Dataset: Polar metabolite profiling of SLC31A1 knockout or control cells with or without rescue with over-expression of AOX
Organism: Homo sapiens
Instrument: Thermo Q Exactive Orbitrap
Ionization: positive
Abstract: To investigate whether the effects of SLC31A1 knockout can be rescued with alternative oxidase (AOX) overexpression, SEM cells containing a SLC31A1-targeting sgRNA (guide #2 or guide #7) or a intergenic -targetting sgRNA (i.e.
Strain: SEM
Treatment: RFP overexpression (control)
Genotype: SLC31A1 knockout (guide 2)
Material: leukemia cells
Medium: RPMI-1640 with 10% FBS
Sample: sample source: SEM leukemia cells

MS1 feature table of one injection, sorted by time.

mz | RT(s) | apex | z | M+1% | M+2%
281.105 | 516 | 6.0e4 | - | - | -
161.165 | 516 | 5.9e4 | - | - | -
280.091 | 517 | 3.3e5 | - | - | -
463.088 | 517 | 1.7e5 | - | - | -
133.074 | 517 | 1.6e5 | - | - | -
132.072 | 517 | 1.4e5 | - | - | -
688.107 | 517 | 1.2e5 | - | - | -
98.984 | 517 | 1.1e5 | - | - | -
375.197 | 517 | 1.1e5 | - | - | -
132.081 | 517 | 9.5e4 | - | - | -
213.160 | 517 | 7.3e4 | - | - | -
309.128 | 517 | 6.2e4 | - | - | -
188.103 | 519 | 1.6e5 | - | - | -
287.076 | 519 | 9.5e4 | - | - | -
125.000 | 520 | 4.4e5 | - | - | -
251.124 | 520 | 3.5e5 | - | - | -
259.107 | 520 | 2.7e5 | - | - | -
128.143 | 520 | 1.7e5 | - | - | -
480.114 | 522 | 1.8e5 | - | - | -
134.081 | 522 | 1.4e5 | - | - | -
131.082 | 522 | 1.3e5 | - | - | -
350.107 | 522 | 1.1e5 | - | - | -
86.096 | 522 | 9.5e4 | - | - | -
232.043 | 523 | 4.1e5 | - | - | -
319.063 | 523 | 3.8e5 | - | - | -
296.097 | 523 | 3.7e5 | - | - | -
260.076 | 523 | 3.3e5 | - | - | -
291.069 | 523 | 3.3e5 | - | - | -
319.076 | 523 | 3.2e5 | - | - | -
368.098 | 523 | 3.0e5 | - | - | -
373.053 | 523 | 3.0e5 | - | - | -
261.059 | 523 | 2.7e5 | - | - | -
267.118 | 523 | 2.5e5 | - | - | -
333.064 | 523 | 2.5e5 | - | - | -
246.108 | 523 | 2.4e5 | - | - | -
367.037 | 523 | 2.4e5 | - | - | -
230.027 | 523 | 1.9e5 | - | - | -
312.092 | 523 | 1.9e5 | - | - | -
412.097 | 523 | 1.6e5 | - | - | -
320.108 | 523 | 1.6e5 | - | - | -
